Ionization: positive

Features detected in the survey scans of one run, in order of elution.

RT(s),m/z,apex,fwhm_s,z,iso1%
847,640.419,4.4e1,6,-,-
847,393.270,3.5e1,9,-,-
848,513.236,1.3e2,22,-,-
848,514.236,8.4e1,16,2,49
848,771.501,5.7e1,5,-,-
848,699.301,4.4e1,10,-,-
848,689.413,4.1e1,8,-,-
848,688.408,3.4e1,4,-,-
848,223.985,3.4e1,14,-,-
848,619.424,1.1e2,4,-,-
848,587.394,7.0e1,5,-,-
848,614.399,5.8e1,3,-,-
848,655.426,5.5e1,5,1,57
848,443.321,4.1e1,5,-,-
848,579.383,3.9e1,5,-,-
848,629.456,3.5e1,6,-,-
849,673.417,1.2e2,7,-,-
849,462.319,8.0e1,5,-,-
849,911.475,6.7e1,20,1,59
849,851.407,6.6e1,13,-,-
849,315.189,6.5e1,11,-,-
849,243.884,6.2e1,3,-,-
849,167.104,4.7e1,14,-,-
849,316.198,4.2e1,18,-,-
849,419.696,3.8e1,8,-,-
849,337.267,3.8e1,8,-,-
849,959.570,3.5e1,12,-,-
849,263.235,3.3e1,6,-,-
849,826.516,1.0e2,17,-,-
849,279.225,8.8e1,7,-,-
849,991.558,8.0e1,15,-,-
849,837.415,7.1e1,8,-,-
849,343.222,6.8e1,6,-,-
849,1003.587,6.7e1,11,-,-
849,435.282,6.0e1,11,-,-
849,181.118,5.8e1,14,-,-
849,789.496,5.3e1,14,-,-
849,1025.497,4.8e1,12,-,-
849,490.221,4.0e1,5,-,-
850,671.300,1.2e2,5,-,-
